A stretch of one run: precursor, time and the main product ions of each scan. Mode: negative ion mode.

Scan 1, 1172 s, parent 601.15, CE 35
317.98 = 999, 282.09 = 886, 564.99 = 541

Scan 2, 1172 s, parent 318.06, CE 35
282.12 = 999

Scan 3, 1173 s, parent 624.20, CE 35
282.17 = 999, 588.38 = 101, 341.15 = 41, 340.03 = 35

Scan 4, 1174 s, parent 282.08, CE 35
149.95 = 999, 133.00 = 35

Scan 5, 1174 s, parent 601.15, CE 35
318.00 = 999, 282.12 = 841, 565.00 = 534

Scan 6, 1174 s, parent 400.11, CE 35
117.01 = 999, 282.05 = 88, 340.16 = 37, 355.30 = 36, 223.31 = 33

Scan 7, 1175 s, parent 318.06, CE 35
282.13 = 999

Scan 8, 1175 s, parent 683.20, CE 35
565.03 = 999, 399.93 = 158, 282.20 = 111, 399.32 = 37

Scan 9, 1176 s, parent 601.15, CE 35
317.96 = 999, 282.13 = 868, 565.09 = 495

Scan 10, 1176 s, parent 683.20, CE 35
565.04 = 999, 400.03 = 198, 282.16 = 107, 340.23 = 53

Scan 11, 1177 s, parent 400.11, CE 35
116.98 = 999, 282.10 = 249

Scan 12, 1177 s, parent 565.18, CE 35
282.12 = 999

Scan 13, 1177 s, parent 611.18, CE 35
565.01 = 999, 573.49 = 45

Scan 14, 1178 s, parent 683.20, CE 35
565.00 = 999, 399.98 = 206, 282.19 = 113

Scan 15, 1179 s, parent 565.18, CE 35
282.09 = 999

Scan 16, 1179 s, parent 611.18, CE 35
565.10 = 999, 573.17 = 36

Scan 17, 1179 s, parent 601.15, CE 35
282.14 = 999, 320.05 = 773, 319.07 = 495, 566.05 = 424, 317.99 = 406, 565.03 = 367, 283.14 = 338, 567.03 = 59, 284.11 = 36

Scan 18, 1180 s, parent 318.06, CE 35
282.08 = 999

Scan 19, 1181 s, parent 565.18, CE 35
282.08 = 999

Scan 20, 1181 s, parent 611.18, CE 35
565.00 = 999, 573.26 = 65, 572.03 = 43, 268.26 = 43, 327.14 = 32, 575.35 = 32

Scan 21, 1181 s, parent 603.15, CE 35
282.15 = 999, 320.03 = 891, 565.02 = 462, 319.02 = 294, 318.04 = 289, 566.04 = 244, 283.15 = 198, 567.05 = 74, 284.08 = 45

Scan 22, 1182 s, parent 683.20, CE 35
566.18 = 999, 565.27 = 722, 282.21 = 199, 399.73 = 161, 400.97 = 138, 342.15 = 82, 283.18 = 78, 340.33 = 31

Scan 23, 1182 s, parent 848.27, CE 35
565.05 = 999, 282.20 = 526

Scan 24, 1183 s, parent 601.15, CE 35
282.14 = 999, 320.03 = 961, 565.03 = 471, 318.05 = 330, 319.07 = 322, 566.05 = 252, 283.14 = 250, 567.10 = 71

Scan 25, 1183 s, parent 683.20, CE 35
566.15 = 999, 565.07 = 563, 401.02 = 128, 400.03 = 124, 341.39 = 96, 282.18 = 88, 342.23 = 57, 283.17 = 41

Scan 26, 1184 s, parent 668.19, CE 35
550.09 = 999, 400.04 = 480, 267.22 = 122, 282.18 = 102, 384.28 = 79, 325.07 = 78, 385.05 = 56, 648.58 = 49, 475.93 = 39

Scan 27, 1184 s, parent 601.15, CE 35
318.06 = 999, 282.14 = 741, 565.06 = 512, 319.13 = 60, 283.19 = 56, 566.18 = 55

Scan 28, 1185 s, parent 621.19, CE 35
503.11 = 999, 340.95 = 939, 505.30 = 484, 442.83 = 329, 425.08 = 299, 278.92 = 195, 506.37 = 166, 556.29 = 164, 530.94 = 143, 383.31 = 129, 504.21 = 123, 603.35 = 115, 585.76 = 96, 280.59 = 81, 557.30 = 80, 221.11 = 70, 488.20 = 68, 576.22 = 65, 441.20 = 65, 263.04 = 53, 353.17 = 43, 532.27 = 40

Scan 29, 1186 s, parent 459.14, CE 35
267.19 = 999, 422.16 = 682, 174.89 = 659, 423.23 = 551, 340.96 = 344, 398.25 = 123, 414.13 = 108, 178.87 = 102, 283.22 = 96, 191.03 = 95, 160.87 = 86, 175.91 = 81, 426.03 = 73, 281.97 = 68, 358.24 = 57, 360.11 = 56, 280.98 = 55, 387.18 = 53, 279.21 = 51, 369.20 = 51, 370.23 = 34, 297.21 = 33

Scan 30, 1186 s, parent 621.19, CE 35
503.09 = 999, 341.01 = 464, 442.77 = 377, 424.88 = 290, 279.10 = 214, 505.47 = 199, 383.09 = 189, 504.73 = 179, 441.25 = 144, 280.87 = 134, 556.22 = 109, 576.27 = 92, 336.17 = 66, 585.12 = 64, 485.10 = 57, 353.14 = 48, 602.19 = 48, 528.96 = 43, 178.94 = 42, 220.98 = 39, 557.30 = 36, 506.18 = 35

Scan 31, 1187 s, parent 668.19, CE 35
550.02 = 999, 399.90 = 345, 385.01 = 138, 324.96 = 111, 282.24 = 93, 326.25 = 77, 267.04 = 67, 632.01 = 49, 570.37 = 33, 367.23 = 32

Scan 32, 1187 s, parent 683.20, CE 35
566.10 = 999, 564.99 = 570, 399.97 = 250, 282.18 = 200, 342.11 = 185, 401.14 = 83, 283.28 = 62

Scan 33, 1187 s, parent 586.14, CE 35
318.03 = 999, 282.18 = 681, 550.05 = 222, 267.10 = 115, 303.04 = 92, 468.10 = 34

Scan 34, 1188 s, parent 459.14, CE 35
422.26 = 999, 267.18 = 894, 341.07 = 684, 175.03 = 437, 220.87 = 321, 179.03 = 300, 423.10 = 235, 161.11 = 196, 268.66 = 187, 413.14 = 122, 151.87 = 113, 201.79 = 74, 374.06 = 71, 332.20 = 71, 439.27 = 70, 301.24 = 66, 277.18 = 62, 275.21 = 57, 405.43 = 49, 279.11 = 49

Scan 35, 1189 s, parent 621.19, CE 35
503.03 = 999, 341.02 = 678, 425.06 = 550, 279.04 = 479, 505.23 = 450, 383.17 = 314, 442.65 = 246, 443.25 = 180, 556.38 = 120, 280.92 = 105, 323.09 = 86, 603.22 = 78, 576.04 = 72, 441.48 = 66, 506.44 = 65, 504.35 = 62, 353.12 = 61, 439.35 = 49, 221.07 = 47, 263.01 = 47, 577.46 = 45, 530.84 = 37

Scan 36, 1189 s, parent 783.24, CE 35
665.14 = 999, 503.09 = 357, 587.17 = 264, 604.96 = 188, 545.26 = 175, 341.04 = 164, 442.75 = 155, 383.31 = 106, 502.48 = 75, 425.06 = 61, 620.40 = 48

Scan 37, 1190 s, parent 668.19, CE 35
399.82 = 999, 550.04 = 781, 282.25 = 307, 267.16 = 303, 325.14 = 100, 528.04 = 75, 570.08 = 59, 454.16 = 59, 385.21 = 42, 476.01 = 40, 632.18 = 40, 520.12 = 38, 580.67 = 38, 565.29 = 38, 284.75 = 31

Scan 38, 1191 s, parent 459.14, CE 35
414.30 = 999, 340.99 = 914, 423.33 = 788, 267.10 = 666, 441.21 = 536, 179.09 = 409, 288.23 = 288, 359.15 = 282, 426.64 = 271, 422.13 = 260, 278.93 = 238, 250.20 = 214, 280.20 = 192, 176.09 = 191, 281.21 = 189, 161.22 = 168, 191.00 = 136, 355.09 = 129, 160.44 = 115, 283.06 = 108, 439.37 = 108, 241.03 = 103

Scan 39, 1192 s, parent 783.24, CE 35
665.23 = 999, 587.24 = 225, 503.12 = 179, 340.94 = 167, 604.93 = 147, 545.20 = 130, 442.90 = 92, 425.04 = 83, 502.50 = 79, 664.54 = 64, 383.20 = 62, 620.38 = 51, 586.60 = 49

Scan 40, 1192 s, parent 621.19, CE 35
503.26 = 999, 340.91 = 630, 425.10 = 319, 504.29 = 306, 280.00 = 202, 341.87 = 191, 384.11 = 189, 383.18 = 187, 506.26 = 185, 280.99 = 163, 279.10 = 142, 557.35 = 126, 282.14 = 123, 443.20 = 103, 604.55 = 95, 442.57 = 92, 426.17 = 89, 558.63 = 89, 444.08 = 85, 586.06 = 84, 557.97 = 72, 505.21 = 58

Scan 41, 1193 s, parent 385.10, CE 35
116.94 = 999, 325.16 = 201, 366.64 = 191, 267.08 = 118, 284.96 = 103, 339.24 = 79, 297.32 = 62, 285.63 = 55, 244.84 = 53, 342.59 = 47, 365.11 = 44, 341.05 = 38, 350.03 = 34, 241.07 = 33

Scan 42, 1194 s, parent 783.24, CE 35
665.10 = 999, 503.07 = 312, 341.03 = 230, 605.04 = 205, 545.29 = 202, 587.00 = 146, 443.01 = 132, 425.00 = 103, 383.24 = 64, 502.42 = 43, 620.37 = 33, 281.03 = 32

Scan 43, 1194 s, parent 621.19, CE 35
502.97 = 999, 383.21 = 372, 340.93 = 369, 424.93 = 348, 279.01 = 336, 443.13 = 219, 504.38 = 179, 279.94 = 148, 444.22 = 126, 341.88 = 121, 505.43 = 119, 442.48 = 119, 503.78 = 115, 426.18 = 84, 178.97 = 75, 557.41 = 59, 221.17 = 51, 506.43 = 46, 185.16 = 45, 408.08 = 43, 281.01 = 41, 340.20 = 40

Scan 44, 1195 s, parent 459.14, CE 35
359.99 = 999, 422.13 = 771, 424.30 = 530, 341.10 = 522, 328.98 = 490, 320.29 = 480, 344.00 = 472, 179.16 = 407, 342.06 = 384, 330.95 = 380, 270.93 = 366, 162.12 = 358, 260.29 = 332, 177.11 = 316, 416.20 = 267, 221.12 = 234, 405.68 = 175, 304.89 = 175, 442.25 = 137, 414.03 = 134, 338.38 = 117, 388.03 = 110

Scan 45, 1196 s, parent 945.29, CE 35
827.14 = 999, 664.91 = 249, 707.24 = 222, 502.96 = 172, 545.21 = 60, 908.94 = 56, 732.07 = 40, 305.16 = 31

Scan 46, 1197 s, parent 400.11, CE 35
116.95 = 999, 281.91 = 222, 260.16 = 75, 259.11 = 47, 220.97 = 44, 340.37 = 31

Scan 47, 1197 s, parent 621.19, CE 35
503.02 = 999, 340.91 = 746, 442.95 = 493, 425.04 = 425, 279.02 = 424, 504.12 = 353, 383.13 = 293, 506.54 = 126, 280.96 = 116, 426.20 = 104, 179.01 = 100, 221.17 = 82, 322.97 = 76, 444.00 = 74, 279.92 = 72, 507.40 = 59, 558.60 = 52, 342.14 = 50, 578.14 = 44, 586.18 = 42, 557.33 = 41, 481.18 = 41

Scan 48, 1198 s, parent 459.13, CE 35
359.90 = 999, 177.09 = 977, 424.58 = 973, 367.79 = 846, 341.03 = 738, 361.09 = 552, 303.99 = 535, 282.25 = 412, 416.03 = 382, 442.44 = 316, 370.25 = 272, 295.99 = 269, 377.35 = 226, 255.91 = 208, 307.00 = 178, 316.00 = 160, 422.16 = 160, 297.28 = 144, 344.00 = 130

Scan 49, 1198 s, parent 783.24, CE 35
666.27 = 999, 665.37 = 405, 503.96 = 197, 340.83 = 165, 605.31 = 154, 606.05 = 146, 503.08 = 131, 546.28 = 114, 586.92 = 101, 442.65 = 91, 545.35 = 80, 426.28 = 75, 588.22 = 73, 425.14 = 62, 280.93 = 60, 444.00 = 56, 384.15 = 52, 342.01 = 50, 644.56 = 45, 693.46 = 43, 564.10 = 38, 413.32 = 36

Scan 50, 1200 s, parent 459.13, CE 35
358.39 = 999, 312.04 = 454

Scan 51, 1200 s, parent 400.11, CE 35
116.96 = 999, 311.97 = 101, 283.69 = 85, 260.22 = 82, 220.99 = 82, 237.03 = 65, 259.62 = 63, 353.87 = 58, 328.02 = 52, 282.28 = 49, 300.13 = 44, 300.83 = 38, 364.45 = 37

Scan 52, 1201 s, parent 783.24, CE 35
666.22 = 999, 665.17 = 872, 340.96 = 443, 503.92 = 355, 502.80 = 346, 588.18 = 223, 587.25 = 188, 605.03 = 148, 545.38 = 147, 341.90 = 142, 606.04 = 130, 442.99 = 118, 425.08 = 116, 280.77 = 89, 384.16 = 88, 442.11 = 67, 546.04 = 63, 485.22 = 51, 424.43 = 34, 622.09 = 34, 443.69 = 33, 426.00 = 33

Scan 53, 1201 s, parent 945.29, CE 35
827.14 = 999, 707.24 = 278, 664.78 = 246, 502.90 = 147, 665.44 = 111, 749.04 = 105, 587.03 = 98, 545.20 = 87, 323.10 = 84, 766.85 = 82, 798.04 = 70, 605.21 = 62, 708.18 = 37

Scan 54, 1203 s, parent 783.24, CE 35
666.17 = 999, 665.04 = 882, 502.85 = 623, 605.79 = 425, 341.16 = 249, 383.18 = 239, 604.39 = 209, 443.92 = 192, 504.22 = 190, 588.44 = 142, 443.30 = 122, 425.09 = 115, 545.24 = 113, 503.61 = 102, 546.24 = 98, 587.02 = 88, 587.82 = 79, 766.14 = 73, 342.06 = 41, 643.77 = 37, 426.03 = 35

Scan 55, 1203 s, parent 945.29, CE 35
827.14 = 999, 707.23 = 342, 665.01 = 237, 503.06 = 172, 587.33 = 138, 748.77 = 101, 442.74 = 94, 827.94 = 62, 605.27 = 54, 441.52 = 53, 544.87 = 52, 545.67 = 48

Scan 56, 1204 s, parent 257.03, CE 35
116.89 = 999, 156.97 = 113, 138.98 = 72, 239.01 = 31

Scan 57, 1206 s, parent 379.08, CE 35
161.01 = 999, 341.06 = 693, 178.91 = 657, 280.90 = 279, 221.09 = 138, 142.97 = 134, 283.03 = 70, 343.25 = 69, 201.05 = 55, 263.13 = 47, 281.99 = 45, 341.96 = 42, 360.63 = 42, 289.13 = 39, 311.15 = 34, 316.86 = 31, 305.18 = 31, 222.93 = 30

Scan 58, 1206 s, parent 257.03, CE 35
116.98 = 999, 157.05 = 110, 138.93 = 73, 239.09 = 36

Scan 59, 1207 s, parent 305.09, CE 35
287.12 = 999, 263.04 = 416, 125.06 = 413, 100.98 = 374, 245.02 = 252, 167.06 = 204, 178.89 = 189, 98.93 = 132, 155.08 = 115, 138.98 = 99, 142.88 = 98, 259.07 = 94, 184.92 = 77, 126.78 = 67, 266.91 = 58, 177.07 = 57, 122.95 = 51, 160.99 = 46, 96.95 = 43, 131.01 = 40, 112.95 = 38, 140.94 = 35

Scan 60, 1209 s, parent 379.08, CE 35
160.98 = 999, 178.97 = 371, 341.14 = 370, 280.99 = 257, 343.25 = 120, 262.73 = 116, 221.08 = 110, 180.01 = 104, 334.87 = 100, 143.04 = 91, 321.10 = 70, 258.95 = 46, 342.21 = 43, 199.06 = 37, 162.01 = 35, 112.96 = 32

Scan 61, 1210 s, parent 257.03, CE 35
116.90 = 999, 156.98 = 90, 238.85 = 58, 138.99 = 40

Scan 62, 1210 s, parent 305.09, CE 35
287.06 = 999, 100.96 = 664, 124.96 = 646, 263.01 = 434, 112.79 = 267, 98.99 = 213, 149.01 = 198, 179.11 = 189, 87.00 = 188, 142.86 = 154, 244.98 = 137, 166.96 = 120, 126.96 = 113, 122.87 = 112, 177.06 = 102, 268.97 = 100, 139.07 = 99, 233.30 = 97, 215.05 = 94, 185.00 = 89, 140.85 = 86, 219.14 = 82

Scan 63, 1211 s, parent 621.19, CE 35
503.18 = 999, 279.05 = 595, 341.02 = 476, 425.07 = 364, 505.34 = 314, 443.00 = 224, 383.27 = 205, 556.24 = 148, 603.02 = 113, 221.06 = 65, 281.06 = 63, 504.41 = 61, 574.98 = 49, 490.16 = 42, 557.21 = 42, 263.01 = 37, 340.22 = 33, 513.11 = 31, 567.24 = 30

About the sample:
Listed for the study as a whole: food metagenome, blank sample
Instrument: LTQ-FT (Thermo Fisher Scientific)
Sample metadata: organism: food metagenome; food: Bread
Title: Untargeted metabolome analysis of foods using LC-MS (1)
